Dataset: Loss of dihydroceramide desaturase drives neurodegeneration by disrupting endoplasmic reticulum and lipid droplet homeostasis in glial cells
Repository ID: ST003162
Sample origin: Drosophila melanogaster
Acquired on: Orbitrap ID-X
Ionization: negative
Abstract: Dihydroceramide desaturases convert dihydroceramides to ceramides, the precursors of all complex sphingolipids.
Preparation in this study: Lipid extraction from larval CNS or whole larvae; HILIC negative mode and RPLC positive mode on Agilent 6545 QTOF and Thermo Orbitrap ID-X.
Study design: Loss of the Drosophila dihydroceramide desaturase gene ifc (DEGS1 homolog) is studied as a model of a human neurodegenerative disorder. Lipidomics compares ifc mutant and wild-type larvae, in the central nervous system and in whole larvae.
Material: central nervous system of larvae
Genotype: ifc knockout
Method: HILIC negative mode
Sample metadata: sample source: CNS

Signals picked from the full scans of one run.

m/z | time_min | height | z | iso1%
151.051 | 12.49 | 2.1e3 | - | -
127.897 | 12.49 | 2.0e3 | - | -
112.004 | 12.52 | 3.6e3 | - | -
176.961 | 12.52 | 3.2e3 | - | -
144.057 | 12.52 | 3.1e3 | - | -
158.036 | 12.52 | 2.7e3 | - | -
117.046 | 12.52 | 2.1e3 | - | -
167.036 | 12.52 | 2.0e3 | - | -
165.030 | 12.52 | 1.8e3 | - | -
100.040 | 12.55 | 3.5e3 | - | -
123.056 | 12.55 | 3.3e3 | - | -
438.849 | 12.55 | 2.9e3 | - | -
142.041 | 12.55 | 2.7e3 | - | -
150.056 | 12.55 | 2.5e3 | - | -
143.108 | 12.55 | 2.3e3 | - | -
107.050 | 12.55 | 2.2e3 | - | -
113.024 | 12.55 | 2.0e3 | - | -
460.831 | 12.55 | 2.0e3 | - | -
146.036 | 12.55 | 1.8e3 | - | -
102.020 | 12.59 | 4.3e3 | - | -
130.051 | 12.59 | 3.7e3 | - | -
153.030 | 12.59 | 2.7e3 | - | -
129.019 | 12.59 | 2.6e3 | - | -
138.935 | 12.59 | 2.1e3 | - | -
98.025 | 12.62 | 2.2e4 | - | -
114.056 | 12.62 | 6.5e3 | - | -
114.936 | 12.62 | 6.1e3 | - | -
125.900 | 12.62 | 5.2e3 | - | -
133.041 | 12.62 | 4.8e3 | - | -
124.040 | 12.62 | 4.5e3 | - | -
103.015 | 12.62 | 3.1e3 | - | -
636.796 | 12.62 | 1.9e3 | - | -
68.014 | 12.65 | 1.4e4 | - | -
416.867 | 12.65 | 6.7e3 | - | -
103.040 | 12.65 | 6.6e3 | - | -
78.959 | 12.65 | 5.2e3 | - | -
76.970 | 12.65 | 3.9e3 | - | -
106.041 | 12.65 | 3.9e3 | - | -
136.051 | 12.65 | 3.7e3 | - | -
155.046 | 12.65 | 3.4e3 | - | -
110.025 | 12.65 | 3.0e3 | - | -
144.020 | 12.65 | 2.9e3 | - | -
129.056 | 12.65 | 2.8e3 | - | -
141.030 | 12.65 | 2.8e3 | - | -
122.036 | 12.65 | 2.4e3 | - | -
157.087 | 12.65 | 2.0e3 | - | -
129.030 | 12.65 | 1.8e3 | - | -
158.047 | 12.65 | 1.8e3 | - | -
157.052 | 12.68 | 1.1e4 | - | -
107.025 | 12.68 | 5.8e3 | - | -
96.009 | 12.68 | 4.7e3 | - | -
107.934 | 12.68 | 4.6e3 | - | -
116.025 | 12.68 | 4.4e3 | - | -
100.040 | 12.68 | 3.5e3 | - | -
96.977 | 12.68 | 3.5e3 | - | -
158.036 | 12.68 | 3.2e3 | - | -
94.030 | 12.68 | 3.0e3 | - | -
116.934 | 12.68 | 3.0e3 | - | -
105.046 | 12.68 | 2.8e3 | - | -
144.056 | 12.68 | 2.4e3 | - | -
283.259 | 12.68 | 2.3e3 | - | -
88.988 | 12.68 | 2.2e3 | - | -
129.038 | 12.68 | 2.0e3 | - | -
117.046 | 12.68 | 2.0e3 | - | -
146.025 | 12.68 | 2.0e3 | - | -
119.025 | 12.72 | 1.7e4 | 1 | 7
109.041 | 12.72 | 5.6e3 | - | -
135.945 | 12.72 | 3.8e3 | - | -
96.960 | 12.72 | 3.1e3 | - | -
212.913 | 12.72 | 2.6e3 | - | -
108.045 | 12.72 | 2.2e3 | - | -
136.076 | 12.72 | 2.1e3 | - | -
155.036 | 12.72 | 2.0e3 | - | -
147.030 | 12.72 | 1.9e3 | - | -
150.989 | 12.72 | 1.9e3 | - | -
143.071 | 12.72 | 1.9e3 | - | -
255.229 | 12.75 | 7.7e3 | - | -
142.051 | 12.75 | 6.2e3 | - | -
75.009 | 12.75 | 4.4e3 | - | -
112.004 | 12.75 | 4.0e3 | - | -
129.019 | 12.75 | 3.1e3 | - | -
98.967 | 12.75 | 2.9e3 | - | -
115.040 | 12.75 | 2.9e3 | - | -
162.031 | 12.75 | 2.7e3 | - | -
139.051 | 12.75 | 2.7e3 | - | -
162.960 | 12.75 | 2.5e3 | - | -
164.046 | 12.75 | 2.0e3 | - | -
132.020 | 12.78 | 6.3e3 | - | -
111.020 | 12.78 | 5.4e3 | - | -
159.031 | 12.78 | 4.8e3 | - | -
194.906 | 12.78 | 3.2e3 | - | -
107.050 | 12.78 | 3.2e3 | - | -
117.046 | 12.78 | 1.8e3 | - | -
148.040 | 12.81 | 8.5e3 | - | -
114.936 | 12.81 | 6.6e3 | - | -
127.051 | 12.81 | 3.0e3 | - | -
87.045 | 12.81 | 2.7e3 | - | -
138.031 | 12.84 | 4.7e3 | - | -
144.057 | 12.84 | 3.4e3 | - | -
154.026 | 12.84 | 3.0e3 | - | -
122.025 | 12.84 | 2.7e3 | - | -
115.051 | 12.84 | 2.5e3 | - | -
212.835 | 12.84 | 2.2e3 | - | -
153.030 | 12.84 | 2.1e3 | - | -
171.031 | 12.84 | 2.1e3 | - | -
110.036 | 12.84 | 2.0e3 | - | -
160.025 | 12.84 | 2.0e3 | - | -
171.139 | 12.84 | 1.8e3 | - | -
147.029 | 12.84 | 1.8e3 | - | -
88.040 | 12.88 | 8.7e3 | - | -
135.945 | 12.88 | 3.8e3 | - | -
85.029 | 12.88 | 3.0e3 | - | -
194.906 | 12.88 | 2.9e3 | - | -
111.056 | 12.91 | 3.8e3 | - | -
614.813 | 12.91 | 2.8e3 | - | -
146.036 | 12.91 | 1.8e3 | - | -
96.960 | 12.94 | 3.6e3 | - | -
141.030 | 12.94 | 3.2e3 | - | -
171.103 | 12.94 | 3.2e3 | - | -
129.019 | 12.94 | 3.0e3 | - | -
129.056 | 12.94 | 3.0e3 | - | -
194.868 | 12.94 | 2.4e3 | - | -
107.050 | 12.94 | 2.2e3 | - | -
146.025 | 12.94 | 2.0e3 | - | -
95.980 | 12.97 | 5.7e3 | - | -
138.031 | 12.97 | 5.3e3 | - | -
142.051 | 12.97 | 5.3e3 | - | -
125.900 | 12.97 | 5.2e3 | - | -
130.051 | 12.97 | 4.4e3 | - | -
112.004 | 12.97 | 4.3e3 | - | -
125.036 | 12.97 | 4.2e3 | - | -
164.072 | 12.97 | 4.0e3 | - | -
117.019 | 12.97 | 3.9e3 | - | -
100.040 | 12.97 | 3.5e3 | - | -
123.056 | 12.97 | 3.3e3 | - | -
158.036 | 12.97 | 3.2e3 | - | -
155.046 | 12.97 | 2.9e3 | - | -
87.045 | 12.97 | 2.8e3 | - | -
108.045 | 12.97 | 2.4e3 | - | -
160.949 | 12.97 | 2.2e3 | - | -
131.035 | 12.97 | 2.0e3 | - | -
136.077 | 12.97 | 2.0e3 | - | -
166.054 | 13.00 | 1.4e4 | - | -
136.040 | 13.00 | 3.2e3 | - | -
139.051 | 13.00 | 3.1e3 | - | -
144.020 | 13.00 | 3.0e3 | - | -
86.025 | 13.00 | 2.9e3 | - | -
110.025 | 13.00 | 2.8e3 | - | -
283.259 | 13.00 | 2.5e3 | - | -
81.046 | 13.00 | 2.3e3 | - | -
214.833 | 13.00 | 2.2e3 | - | -
317.860 | 13.00 | 2.2e3 | - | -
78.959 | 13.04 | 5.1e3 | - | -
124.040 | 13.04 | 4.4e3 | - | -
136.051 | 13.04 | 3.7e3 | - | -
111.056 | 13.04 | 3.5e3 | - | -
142.041 | 13.04 | 2.6e3 | - | -
191.020 | 13.04 | 2.4e3 | - | -
125.024 | 13.04 | 1.9e3 | - | -
68.014 | 13.07 | 1.5e4 | - | -
150.989 | 13.07 | 2.2e3 | - | -
127.015 | 13.10 | 2.4e3 | - | -
157.087 | 13.10 | 2.3e3 | - | -
129.038 | 13.10 | 2.1e3 | - | -
123.020 | 13.10 | 1.9e3 | - | -
112.052 | 13.13 | 7.1e3 | - | -
159.031 | 13.13 | 4.5e3 | - | -
93.008 | 13.13 | 3.7e3 | - | -
141.030 | 13.13 | 2.6e3 | - | -
98.967 | 13.13 | 2.6e3 | - | -
139.051 | 13.13 | 2.4e3 | - | -
113.036 | 13.17 | 1.9e4 | - | -
112.040 | 13.17 | 3.2e3 | - | -
158.036 | 13.17 | 3.2e3 | - | -
103.015 | 13.17 | 2.9e3 | - | -
94.030 | 13.17 | 2.8e3 | - | -
110.025 | 13.17 | 2.7e3 | - | -
143.071 | 13.17 | 1.8e3 | - | -
136.076 | 13.17 | 1.8e3 | - | -
157.052 | 13.20 | 1.1e4 | - | -
132.020 | 13.20 | 5.7e3 | - | -
108.020 | 13.20 | 3.2e3 | - | -
118.041 | 13.20 | 3.2e3 | - | -
592.831 | 13.20 | 2.9e3 | - | -
115.051 | 13.20 | 2.3e3 | - | -
93.034 | 13.20 | 2.3e3 | - | -
135.056 | 13.20 | 2.0e3 | - | -
160.015 | 13.20 | 2.0e3 | - | -
196.867 | 13.20 | 1.9e3 | - | -
81.046 | 13.20 | 1.9e3 | - | -
68.014 | 13.23 | 1.5e4 | - | -
94.993 | 13.23 | 9.7e3 | - | -
138.031 | 13.23 | 4.9e3 | - | -
171.102 | 13.23 | 2.9e3 | - | -
132.057 | 13.23 | 2.6e3 | - | -
107.050 | 13.23 | 2.4e3 | - | -
170.036 | 13.23 | 2.1e3 | - | -
122.967 | 13.23 | 1.8e3 | - | -
98.025 | 13.26 | 2.4e4 | - | -
76.970 | 13.26 | 3.3e3 | - | -
